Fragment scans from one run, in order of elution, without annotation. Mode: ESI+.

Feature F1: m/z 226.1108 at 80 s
105.0643 16.82
126.9699 27.10
134.0989 20.56
149.0575 22.43
153.0456 17.75
163.0693 24.29
165.1208 23.36
167.0318 16.82
167.0692 32.70
169.0472 25.23
178.0514 22.43
183.0633 36.44
188.9689 17.75
198.9555 16.82
203.0951 25.23
209.1561 47.67
216.0715 22.43
226.1117 100.00

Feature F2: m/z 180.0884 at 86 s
85.0567 6.28
105.0231 6.28
121.0584 7.79
126.0924 4.02
139.0708 6.28
140.9474 5.28
143.0999 6.78
144.0478 5.53
147.0604 7.79
162.0818 11.81
165.0355 8.54
168.0558 9.30
169.0649 9.30
171.0846 100.00
180.0892 90.72

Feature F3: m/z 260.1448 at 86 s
125.0922 7.79
132.0974 46.44
143.1022 43.19
160.9830 7.14
162.0866 11.04
171.0889 44.17
179.0618 10.39
179.0829 11.04
180.0874 100.00
181.0902 10.71
186.0690 10.06
194.0655 10.71
198.1139 14.28
201.0304 8.76
213.0302 7.14
215.1345 8.76
217.0725 9.09
244.1183 8.12

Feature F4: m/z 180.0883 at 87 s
85.0572 2.64
107.9443 2.53
118.0420 3.59
123.0397 4.86
125.0898 4.12
135.0510 2.64
143.1023 2.96
146.0362 3.06
151.0703 3.27
157.0684 4.12
159.0245 3.17
159.0673 3.17
162.0751 2.85
171.0836 100.00
171.1867 4.22
173.0840 4.64
178.1105 2.96
180.0877 91.26

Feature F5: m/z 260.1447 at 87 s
90.9366 6.31
125.0925 10.68
141.0869 8.01
143.0676 9.22
143.1030 21.61
162.0780 13.35
171.0841 100.00
180.0879 92.48
181.1189 6.56
189.0889 8.01
200.0903 7.77
206.9744 7.04
216.1072 11.90
217.0332 7.04
217.0725 10.68
225.1171 6.07
241.0692 6.56
243.0161 11.41

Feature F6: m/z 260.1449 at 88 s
107.0871 5.82
125.0918 13.32
132.0984 6.43
143.1024 26.81
153.1026 5.21
162.0752 5.67
165.0918 5.21
171.0829 77.64
174.8353 4.59
179.0823 5.51
180.0879 100.00
198.1643 5.05
199.0680 10.41
201.9979 6.12
208.0493 5.51
215.0312 5.51
217.0752 20.68
233.0449 7.35

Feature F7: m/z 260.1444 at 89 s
86.0914 3.76
125.0922 2.80
143.1022 22.62
145.0647 2.88
149.0917 3.12
162.0792 4.56
170.9713 2.80
171.0833 45.80
173.0449 3.84
180.0882 100.00
183.1020 3.36
198.1134 2.64
199.0602 6.00
201.9226 3.44
217.0728 7.12
218.0738 3.36
243.0324 3.04
244.1573 4.64

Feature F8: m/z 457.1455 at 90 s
113.0276 5.90
169.0513 5.44
199.0635 5.90
225.0979 6.57
253.0213 6.81
255.0657 6.35
279.0324 8.39
295.0479 10.21
295.0893 11.57
296.0541 6.35
297.0388 75.49
298.0427 17.92
299.1512 6.12
315.0450 100.00
316.0509 13.61
455.1668 8.84
455.2059 5.67
457.1521 16.55

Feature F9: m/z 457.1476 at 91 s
184.1007 6.01
217.0746 18.48
279.0168 7.16
281.1112 6.46
282.9984 7.39
285.3547 6.70
293.0998 7.62
294.9987 6.01
295.0494 10.63
297.0372 92.38
297.1518 8.08
298.0373 8.31
315.0479 100.00
317.0342 7.39
323.0927 8.08
328.1251 9.01
331.0988 6.93
389.1685 6.70

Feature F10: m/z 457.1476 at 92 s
143.0899 6.91
181.0480 7.56
217.0743 8.42
263.0993 9.94
266.0598 7.13
295.0449 12.31
297.0404 76.22
297.1282 15.33
299.1057 9.07
300.0552 8.21
301.0500 10.58
309.0043 6.91
315.0445 100.00
316.0433 16.85
317.0499 7.78
376.1089 7.56
395.1512 8.64
457.1509 20.08

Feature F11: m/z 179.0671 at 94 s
125.0919 6.16
126.9986 6.85
130.0473 8.22
132.0766 6.16
133.0091 7.19
133.0902 6.16
135.0770 5.48
143.1060 41.77
144.0514 10.27
158.0771 11.99
161.0479 5.82
169.0626 12.33
171.0842 100.00
172.9411 7.88
179.0646 76.03

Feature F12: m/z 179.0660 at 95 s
107.0659 37.96
125.0894 64.79
132.0029 20.37
135.0505 26.86
141.0861 23.14
162.0757 29.64
170.9602 17.59
171.0820 100.00
172.0881 16.66
172.9485 16.66
179.0678 80.57

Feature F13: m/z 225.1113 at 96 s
123.0753 56.76
127.1053 83.80
139.0688 89.22
149.1366 67.60
150.0849 56.76
154.9358 43.24
178.0880 89.22
179.0840 59.47
181.0473 64.86
199.0578 56.76
200.9707 100.00
206.0811 70.28
207.0971 86.48
207.9871 62.18

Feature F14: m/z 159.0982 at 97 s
97.0605 14.51
116.9699 5.28
124.9968 20.06
128.9458 19.52
131.9716 4.75
134.9371 4.75
138.0389 8.44
140.9539 6.07
141.0870 100.00
141.1415 8.97
142.0980 10.03
159.1009 6.86

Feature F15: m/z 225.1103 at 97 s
127.1055 5.41
149.0545 5.18
166.9568 4.24
177.9564 4.24
180.0862 4.94
181.0114 5.18
184.9684 3.77
192.9625 4.71
200.9697 7.29
207.1361 5.18
225.1087 100.00

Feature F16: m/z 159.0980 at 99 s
85.0227 6.57
95.0798 5.55
97.0595 40.16
99.0744 4.54
114.9762 5.05
123.0721 6.31
123.9447 4.29
125.0008 15.41
128.0248 5.30
128.9440 6.57
141.0865 100.00
142.0975 8.59
145.0427 9.09
159.0961 7.07

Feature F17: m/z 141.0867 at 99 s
81.0603 8.57
95.0435 7.14
96.0842 9.43
97.0389 15.43
97.0585 100.00
97.0953 5.71
109.0302 7.14
109.0556 8.00
111.0317 7.43
113.0814 5.71
118.0424 61.72
123.0750 20.86
127.0483 17.14
135.0401 7.71
136.0540 8.57
139.0565 8.86
139.0729 6.29
141.0857 58.84

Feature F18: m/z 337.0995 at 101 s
139.1107 0.67
167.0489 0.92
180.0642 0.50
181.0806 11.27
183.0960 3.12
184.9893 0.62
206.0892 0.96
214.8780 0.53
248.0817 0.67
256.0379 0.55
285.9430 0.71
289.0795 0.55
319.1530 0.96
320.1575 0.55
327.9055 0.57
329.8828 0.83
331.2457 0.55
337.1031 100.00

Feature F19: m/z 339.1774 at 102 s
119.9720 1.17
163.0818 1.22
179.0678 1.22
180.0984 2.18
181.0804 63.18
182.0835 2.89
183.0957 9.74
184.1012 3.80
193.0848 1.22
206.0885 3.60
227.0282 1.27
241.0331 1.57
265.0986 1.22
312.0856 1.27
318.0626 1.62
319.3576 1.42
337.1046 100.00
337.1951 1.57

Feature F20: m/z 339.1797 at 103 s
110.0577 1.16
141.0940 1.41
164.0779 1.82
177.0504 1.41
181.0802 72.07
182.0800 5.95
183.0969 14.07
191.0288 1.97
201.1373 1.16
215.0592 1.51
229.0135 1.36
270.0596 1.46
285.0573 1.36
295.0188 1.41
300.9999 1.41
303.1054 1.31
335.2079 1.36
337.1050 100.00

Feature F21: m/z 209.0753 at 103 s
99.0400 7.86
135.1147 8.13
136.9299 5.15
137.0608 5.69
140.0385 7.59
149.0566 30.62
151.0723 6.23
173.0446 8.40
177.0521 4.61
181.0412 8.67
184.9628 4.88
190.1231 5.96
201.0010 5.15
209.0770 100.00

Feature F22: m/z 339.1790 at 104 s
163.9036 1.65
165.0822 1.41
179.0783 1.12
181.0364 1.31
181.0806 57.62
182.0838 4.95
183.0948 11.21
206.0807 1.02
233.0766 1.21
252.9923 1.12
265.0746 1.46
269.0681 1.21
285.0577 1.12
295.9132 1.07
297.0555 1.12
337.0314 1.31
337.1052 100.00
337.3914 1.55

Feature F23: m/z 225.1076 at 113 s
93.0566 1.95
109.0993 1.74
113.0286 2.67
119.0818 2.26
149.0573 1.95
150.0884 1.95
159.9661 2.56
165.0508 2.26
198.0038 2.46
203.0526 3.59
207.0891 1.85
209.0644 2.26
213.9764 2.46
214.2171 3.18
221.0309 1.85
221.9545 1.95
223.0555 2.87
225.1093 100.00

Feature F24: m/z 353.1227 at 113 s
149.0567 9.23
169.0810 12.74
179.0680 5.27
182.0813 5.71
183.0981 19.56
195.0630 20.00
195.0987 5.49
211.0881 5.93
222.0957 6.59
240.0797 5.27
251.0725 7.03
268.0152 9.89
268.1177 5.05
301.1729 5.49
331.0484 6.59
336.0660 5.27
351.2478 5.49
353.1200 100.00

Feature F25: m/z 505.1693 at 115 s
153.0457 5.55
193.0826 5.12
233.0870 6.18
253.1064 5.12
261.1075 15.14
265.1397 5.12
269.1527 5.12
289.1002 5.55
290.0727 7.89
301.1068 5.12
317.0653 6.18
331.1337 5.55
337.1046 28.78
341.0160 10.66
356.0308 7.68
406.1642 8.95
502.7370 5.97
505.1689 100.00

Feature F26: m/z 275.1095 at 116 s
110.0544 5.36
149.0156 7.81
168.9494 7.56
174.0897 7.56
175.1077 7.07
194.0876 8.54
196.0867 7.07
198.1047 5.36
207.0135 6.59
211.0596 5.61
214.1098 5.36
217.0587 6.34
228.1586 5.85
235.7850 9.27
254.0309 12.93
258.0037 5.61
272.1691 5.61
275.1106 100.00

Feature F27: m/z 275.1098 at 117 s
115.0941 11.44
116.0649 7.90
125.1386 5.45
126.0395 10.08
136.9202 5.99
149.0842 5.18
208.0605 6.81
209.9771 5.45
217.1003 5.99
227.0637 6.27
233.0773 5.72
249.1372 5.72
257.1040 6.27
259.1412 7.09
267.1094 10.90
271.0477 5.99
273.1819 6.81
275.1106 100.00

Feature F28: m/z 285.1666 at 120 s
123.0667 7.24
127.0822 8.36
134.9714 6.96
135.1143 6.96
166.9699 7.52
171.9835 12.26
177.0548 8.64
180.1002 7.52
208.0924 13.65
212.0673 7.52
221.1011 9.75
229.0673 8.07
247.1340 8.07
261.0666 15.88
268.0883 8.91
283.1175 8.91
283.1475 13.65
285.1653 100.00

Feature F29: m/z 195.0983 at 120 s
127.0222 6.65
127.0649 8.44
133.0963 6.40
135.0734 14.32
136.0352 8.18
139.0735 10.23
150.0870 7.16
152.0571 6.40
153.0721 5.37
157.0126 10.23
164.0329 5.88
165.0550 7.16
173.0399 10.23
176.0776 5.63
177.0921 6.14
179.0771 11.51
193.0695 8.44
195.0998 100.00

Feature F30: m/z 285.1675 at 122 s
97.0203 4.74
111.0403 4.91
112.0791 4.74
127.0833 4.23
151.0954 6.09
157.0794 4.40
171.0548 4.40
196.0701 5.92
198.0729 4.57
203.0521 4.40
205.0750 5.08
218.0803 4.40
231.9799 5.58
265.0765 5.41
266.1385 9.81
267.1549 6.09
283.1563 7.95
285.1676 100.00

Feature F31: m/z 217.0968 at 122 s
83.0142 8.83
112.0279 8.83
127.0713 9.70
132.0788 7.06
139.0748 11.47
144.0778 100.00
145.0308 6.76
145.0709 8.23
170.1545 15.30
181.1242 13.82
183.0917 26.17
183.1446 7.94
193.9331 9.12
195.0431 14.42
199.0945 12.06
199.1295 7.35
206.0683 8.83
217.0991 76.46

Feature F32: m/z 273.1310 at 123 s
98.9810 3.99
127.0310 4.13
139.0349 32.32
157.0531 4.84
167.0989 4.13
183.0431 4.84
192.0337 7.41
204.0378 3.99
215.0865 28.34
222.1138 5.13
227.0465 4.56
230.1570 4.13
239.0216 4.42
240.0474 12.96
240.0864 4.84
263.1033 5.41
271.0761 3.99
273.1306 100.00

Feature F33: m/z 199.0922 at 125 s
99.0385 11.94
101.0580 3.02
117.0608 3.74
126.0372 4.89
126.1249 3.88
143.0508 5.04
152.0774 3.60
155.1035 11.36
165.0956 7.48
166.0345 5.04
166.0549 4.46
174.0287 4.46
180.0968 4.32
181.0845 18.42
181.1289 4.03
183.1005 20.00
188.0654 3.31
199.0929 100.00

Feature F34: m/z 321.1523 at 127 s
89.0512 2.06
148.0529 1.91
170.1512 2.06
199.1004 2.06
202.0674 2.90
204.0381 2.06
204.0873 1.91
205.0838 1.91
213.0134 2.44
232.1042 2.13
248.1437 2.67
257.1116 1.91
261.0871 2.74
285.1278 2.13
303.1415 64.50
304.1471 3.96
319.1435 6.17
321.1511 100.00

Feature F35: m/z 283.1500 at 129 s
111.0757 2.96
130.9952 2.76
139.0336 2.96
183.0979 4.83
184.1025 2.86
187.1152 4.33
223.0897 8.37
225.1085 5.42
239.2540 3.15
247.0846 2.66
257.0737 4.53
261.0742 3.35
265.1100 2.66
266.1021 2.66
270.0540 2.96
273.1347 3.64
281.1370 4.63
283.1515 100.00

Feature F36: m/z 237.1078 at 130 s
105.0287 5.07
115.0499 4.77
126.0936 4.03
149.0908 3.28
150.1005 3.88
180.0676 4.77
180.1407 4.77
181.0202 4.47
193.0789 4.62
194.0494 3.88
197.0707 4.62
205.1136 3.13
207.0750 3.58
219.0804 7.45
220.0932 3.58
228.0749 4.17
229.8595 3.58
237.1081 100.00

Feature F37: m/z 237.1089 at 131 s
113.0622 5.35
124.0206 4.51
163.0706 7.75
164.1065 3.80
169.0847 3.10
178.0611 3.80
191.0681 4.93
196.0509 4.23
198.0666 4.08
201.0491 3.80
204.0495 4.08
207.0462 3.66
209.0608 6.34
218.1522 3.10
221.1164 4.37
224.0585 4.23
234.0158 4.51
237.1075 100.00

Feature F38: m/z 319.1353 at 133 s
139.0449 3.92
146.0758 3.70
169.0803 3.25
171.1128 3.70
182.9919 3.36
203.0527 5.04
223.0900 4.25
233.0668 5.82
261.1275 7.06
278.0974 5.04
281.1551 3.47
284.1056 3.58
297.2991 3.58
301.2023 3.81
303.1414 7.62
317.1154 10.64
317.1438 3.36
319.1357 100.00

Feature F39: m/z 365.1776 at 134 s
142.9766 1.59
168.0681 3.18
185.0815 5.40
191.0680 1.84
204.1193 1.84
232.1094 2.18
233.1132 1.55
235.0493 1.55
243.0992 1.76
249.0690 1.55
256.1075 2.01
268.0621 2.60
324.2061 2.85
347.1670 30.81
348.1718 3.81
349.1667 2.72
363.1233 1.67
365.1770 100.00

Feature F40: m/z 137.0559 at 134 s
79.0442 5.87
96.0429 9.60
109.0968 4.80
135.0480 9.87
137.0558 100.00

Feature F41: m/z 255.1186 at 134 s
95.0463 5.57
112.0831 5.57
113.0581 7.79
118.0254 6.90
126.0492 8.02
129.0853 6.23
135.0771 9.36
145.1273 8.91
148.0851 8.02
163.0732 10.69
179.1062 7.57
183.1012 8.91
198.0574 8.47
206.0578 7.79
221.1202 7.35
225.0821 10.25
253.0937 7.57
255.1198 100.00

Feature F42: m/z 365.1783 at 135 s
185.0771 10.03
186.0617 2.03
187.1278 2.09
209.0831 1.78
221.0414 2.03
243.0215 2.22
259.0618 3.74
261.1628 2.16
278.1303 1.84
289.0581 1.97
301.1138 3.36
315.0912 2.41
319.0529 1.97
319.0991 2.16
347.1672 42.02
348.1687 6.03
363.1639 15.73
365.1772 100.00

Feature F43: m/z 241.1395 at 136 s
95.0832 3.06
97.0628 5.56
98.9808 2.69
130.0356 3.15
135.0889 2.87
143.1024 4.54
155.1033 2.60
156.0695 2.69
165.1140 2.78
183.0962 4.35
183.1388 5.19
185.0728 4.73
205.1209 3.06
207.1352 7.14
223.1320 4.91
224.1341 3.15
239.1452 2.78
241.1398 100.00

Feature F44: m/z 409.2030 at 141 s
153.0887 2.98
167.0676 2.86
175.0676 2.13
195.0883 2.19
209.0788 2.50
211.0962 4.39
227.0495 3.90
251.1169 2.98
278.1619 9.56
279.1626 3.78
327.0691 2.25
329.1043 2.38
371.1207 2.25
391.1984 14.18
392.1950 4.32
407.1313 2.19
407.1900 19.43
409.2005 100.00

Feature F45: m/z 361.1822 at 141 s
127.0456 2.65
163.0767 2.93
227.0120 2.72
229.1138 3.36
274.1179 2.29
277.1015 2.43
280.1072 2.29
288.0913 2.58
292.1015 2.43
303.1415 23.69
304.1438 4.15
306.1519 3.58
313.1075 4.22
322.1971 2.43
328.2427 2.51
337.0926 2.36
358.9725 2.65
361.1834 100.00

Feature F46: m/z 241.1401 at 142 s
115.0710 1.73
123.0716 1.62
124.0813 1.26
126.0496 7.64
132.0940 1.55
145.0603 1.33
155.0683 1.40
165.0919 1.73
166.1338 1.48
177.0983 1.73
181.0806 2.40
185.1170 1.26
205.1232 3.95
207.0952 2.33
212.0874 1.29
223.1069 6.65
230.1069 1.29
241.1396 100.00

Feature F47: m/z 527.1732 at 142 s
193.0472 2.68
220.0676 3.29
241.1430 8.19
251.1240 18.84
252.1234 2.78
267.1192 4.63
269.1376 4.72
281.1363 3.15
283.1521 9.25
297.1334 6.02
299.1504 2.59
309.1353 3.29
311.1445 2.92
329.0846 5.41
383.1324 3.93
465.1730 3.15
467.1520 2.78
527.1743 100.00

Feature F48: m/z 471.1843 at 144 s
181.0442 2.63
209.0810 3.45
210.0854 2.82
234.0839 6.48
243.0882 4.35
251.1253 7.03
265.1410 4.67
277.1089 3.14
281.1308 4.16
282.1393 6.24
283.1202 12.51
283.1497 43.70
284.1201 2.59
284.1485 5.14
285.1307 2.94
469.1719 2.90
469.2223 4.12
471.1840 100.00

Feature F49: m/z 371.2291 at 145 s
81.0630 12.90
89.0548 34.52
123.0725 14.20
133.0819 61.91
141.0865 12.90
151.0711 13.87
177.1121 24.51
183.0968 21.62
187.0947 67.72
193.0820 15.16
209.0694 16.46
221.0721 16.77
307.3217 11.94
315.1180 13.22
335.1497 13.87
351.1337 11.61
369.1556 30.64
369.1880 100.00

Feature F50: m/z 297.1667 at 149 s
99.0336 2.31
155.0966 2.71
163.0699 2.83
167.1089 2.77
170.0728 2.19
194.0800 2.19
195.0951 3.52
209.1167 5.54
210.1176 2.65
231.1350 2.31
235.1329 3.52
244.1439 3.23
279.1282 3.58
279.1578 4.84
281.1020 2.25
295.1238 2.83
295.1510 3.11
297.1677 100.00

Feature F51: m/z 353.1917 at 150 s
120.9701 2.25
138.1003 2.33
155.0713 3.27
174.9671 2.40
197.1138 3.56
202.0851 2.40
233.1120 2.69
277.1088 2.76
277.1774 2.33
294.1847 2.76
333.6582 2.33
335.1484 2.25
336.1134 2.25
351.0686 3.41
351.1088 2.69
351.1364 2.40
351.1751 26.25
353.1947 100.00

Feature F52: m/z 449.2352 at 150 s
155.1028 2.26
207.0317 1.66
225.1051 4.93
229.0983 2.21
247.0984 3.47
249.0964 2.36
251.1194 2.82
273.2473 2.11
333.1709 1.66
349.1429 3.37
375.1190 2.06
391.1970 26.00
392.1978 4.57
393.2077 1.81
411.2173 2.11
447.1870 2.51
447.2306 1.86
449.2356 100.00

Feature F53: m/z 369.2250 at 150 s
124.0401 5.11
142.1117 4.85
181.0520 4.21
208.0674 5.87
219.1000 4.85
225.1111 7.03
237.1074 6.64
239.1481 4.72
245.1454 4.34
312.8196 4.98
333.1302 4.85
337.0562 4.47
344.1430 5.36
349.1728 5.24
351.2054 6.64
352.2222 4.85
367.1748 28.61
369.2253 100.00

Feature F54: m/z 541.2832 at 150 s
225.1076 6.30
249.1095 18.52
250.1153 5.22
255.1193 4.82
265.1405 4.99
267.1560 12.38
271.1166 7.17
281.1368 16.97
283.1513 63.13
295.1494 6.25
297.1356 5.45
297.1688 8.43
337.1092 12.56
523.2692 12.16
524.2798 4.99
539.1838 14.73
539.2609 5.04
541.2839 100.00

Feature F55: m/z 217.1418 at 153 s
81.0668 3.42
83.0442 2.60
97.0957 7.36
107.0806 3.34
115.0979 2.16
125.0940 22.45
128.0594 3.20
131.0818 3.64
143.1055 2.30
145.0616 2.53
153.0722 2.75
159.0769 3.34
159.1199 2.23
174.0660 12.72
189.0911 9.14
197.1252 2.45
215.0426 2.53
217.1418 100.00

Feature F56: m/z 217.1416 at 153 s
79.0484 7.37
97.0947 7.87
107.0831 7.47
125.0955 9.06
131.0802 3.59
142.0397 3.19
159.0741 6.67
161.0942 2.99
163.0699 4.08
174.0644 7.07
187.0951 3.69
189.0871 12.85
198.1547 3.29
199.1304 4.88
201.0864 5.88
204.0507 3.19
207.0795 3.19
217.1418 100.00

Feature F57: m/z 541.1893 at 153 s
181.0492 3.45
235.0954 2.62
267.1566 9.83
283.1526 6.47
295.1155 5.57
295.1521 6.71
297.1254 5.50
297.1653 6.81
299.1462 4.96
307.1132 3.32
311.1398 4.39
329.0840 5.16
337.0938 1.91
344.1061 1.98
399.1628 2.01
479.1873 3.59
539.2581 5.47
541.1879 100.00

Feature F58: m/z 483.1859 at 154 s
103.0338 16.88
145.0482 31.18
205.0849 89.60
207.0969 70.12
214.0874 12.77
219.0969 25.98
221.1154 14.07
239.1227 32.47
249.1155 19.70
251.1038 12.55
253.1402 15.80
267.1552 61.67
283.1496 16.66
303.1211 40.92
307.1710 12.77
481.1901 13.42
481.2619 100.00
483.1791 15.37

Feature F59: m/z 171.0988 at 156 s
81.0637 5.54
95.0399 5.80
105.0376 6.86
107.0790 11.87
108.0768 5.54
111.0424 12.40
111.0778 8.44
113.0591 9.23
125.0911 30.62
129.9986 5.01
134.0988 6.60
142.9986 4.75
143.1025 88.92
147.0587 8.71
153.0854 41.70
163.0625 7.12
166.0033 4.75
171.0997 100.00

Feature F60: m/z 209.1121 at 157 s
99.0391 10.09
105.0301 10.96
123.0769 17.14
123.1111 5.64
127.0724 7.27
131.0809 5.86
133.0990 11.71
149.0558 36.33
151.1079 14.10
153.0871 12.04
167.1404 10.30
173.1301 8.14
177.0570 7.37
184.9757 4.77
191.1421 10.63
193.0829 6.29
193.1201 5.86
209.1122 100.00

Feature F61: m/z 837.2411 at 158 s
156.0087 14.43
249.1127 10.16
250.1142 2.24
251.1270 1.47
267.1195 5.79
268.1263 1.57
283.1479 1.06
285.0205 100.00
286.0227 11.99
287.0174 37.62
288.0225 3.65
289.0099 1.41
575.2173 2.38
576.2117 1.49

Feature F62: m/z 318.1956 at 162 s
89.0532 100.00
102.0661 13.65
124.0757 40.94
133.0812 69.78
149.0580 11.05
155.0969 27.12
177.1092 31.96
221.1378 10.53
240.0826 44.90
245.1430 10.02
265.1402 15.37
267.0871 11.57
270.2083 27.64
281.1724 20.03
297.0980 21.59
299.1790 10.19
306.1006 12.95
316.2111 17.27

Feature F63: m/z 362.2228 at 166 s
80.0480 29.25
87.0363 9.27
89.0541 90.28
90.0556 9.99
102.0631 36.67
107.0673 8.42
124.0767 22.68
133.0815 100.00
142.0885 7.28
146.0908 21.83
155.0972 25.95
167.0621 9.70
177.1095 43.80
190.1201 8.28
199.1203 15.55
221.1345 9.13
265.1656 11.70
325.1685 10.13

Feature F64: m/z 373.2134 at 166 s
89.0533 71.04
124.0770 10.25
133.0827 100.00
144.0749 57.91
149.0535 9.89
160.1321 9.17
166.0874 54.49
177.1123 39.21
188.0989 48.02
199.1259 16.19
209.1559 14.39
210.1145 36.16
217.1202 10.07
221.1402 11.51
239.1362 9.89
243.1143 10.07
283.1742 10.25
305.1738 8.81

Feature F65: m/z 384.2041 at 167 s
89.0523 4.24
90.0601 1.53
123.0806 1.70
133.0860 1.83
135.0753 2.28
149.0565 2.90
166.0886 4.34
177.1076 2.38
183.0990 1.57
233.0698 2.02
250.1589 1.89
307.1592 2.12
365.2341 1.53
381.1952 1.60
381.6959 3.56
382.1532 1.83
382.1996 4.08
384.2040 100.00

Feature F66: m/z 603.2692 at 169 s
209.0473 1.43
227.0568 3.76
245.0680 10.07
246.0723 1.23
263.0787 10.67
264.0831 1.31
415.1640 100.00
416.1682 20.37
417.1664 3.46
433.1757 4.47

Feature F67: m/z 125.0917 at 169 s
79.0480 9.09
81.0521 4.83
95.0863 5.97
97.0976 37.50
125.0909 100.00

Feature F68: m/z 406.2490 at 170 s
80.0485 12.84
87.0373 4.61
89.0537 85.84
102.0624 26.76
107.0639 5.27
124.0765 25.34
133.0818 100.00
155.0951 37.67
164.1018 6.07
168.1055 6.73
175.0958 7.29
177.1098 72.27
199.1230 14.26
211.0912 4.66
221.1343 27.15
243.1499 8.23
272.1507 8.51
404.1965 4.94

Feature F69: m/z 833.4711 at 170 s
133.0804 2.26
177.1048 0.75
181.0423 1.07
281.1717 0.61
323.2334 0.57
429.1483 1.09
453.2637 0.89
519.1504 0.61
563.3259 0.67
647.1578 0.58
712.5159 0.56
767.3961 0.60
800.2900 0.59
810.4394 0.65
829.5172 3.07
830.5197 2.91
831.2317 2.35
833.4704 100.00

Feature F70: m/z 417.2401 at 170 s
89.0551 92.68
124.0768 11.78
133.0817 100.00
144.0736 27.37
166.0875 50.05
175.0936 10.58
177.1096 48.63
188.1019 34.03
210.1120 14.50
221.1389 31.08
232.1282 20.72
245.0687 18.21
263.0796 20.83
401.1589 11.23
406.2546 9.59
406.7458 10.25
415.1653 17.22
417.2441 13.75

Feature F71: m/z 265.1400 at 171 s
99.0380 1.11
107.0449 1.02
121.1024 0.62
125.0560 0.89
135.0804 0.83
167.1025 1.74
189.1242 0.84
191.1071 0.97
197.1196 0.61
207.1369 1.50
209.1151 9.61
231.1388 1.73
234.1173 0.56
243.0956 0.69
247.1291 0.83
249.1493 5.51
263.1212 1.14
265.1398 100.00

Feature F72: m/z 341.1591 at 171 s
125.0928 4.86
127.0677 5.14
153.0506 8.50
163.0724 15.14
169.0470 100.00
170.0531 95.07
171.0575 12.15
189.0892 5.70
267.1526 13.37
268.1664 6.35
291.1219 18.60
305.1434 8.69
305.1736 4.86
321.1696 7.20
323.1474 6.45
323.1792 8.04
339.1833 27.66
341.1541 46.36

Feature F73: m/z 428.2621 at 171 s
80.0484 5.73
87.0377 8.27
89.0539 65.72
102.0611 11.34
111.0680 5.80
124.0772 15.61
133.0820 100.00
146.0902 15.01
155.0959 32.62
164.1016 4.38
168.1051 5.48
177.1096 54.20
178.1114 5.02
199.1228 12.76
221.1364 15.01
243.1532 5.26
265.1625 5.48
425.7243 4.21

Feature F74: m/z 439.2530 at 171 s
87.0382 9.29
89.0543 97.17
133.0813 100.00
134.0865 12.56
135.0789 12.15
144.0739 40.65
155.0953 19.53
166.0873 54.59
177.1095 66.50
178.1125 13.73
188.1017 37.16
199.1241 11.72
210.1139 30.74
221.1360 32.74
232.1280 18.58
243.1520 15.31
265.1440 10.98
437.2496 68.21

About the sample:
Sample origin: Homo sapiens
Mass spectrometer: maXis
Sample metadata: clinical group: healthy; material: skin
Title: DrugMetabolism
Repository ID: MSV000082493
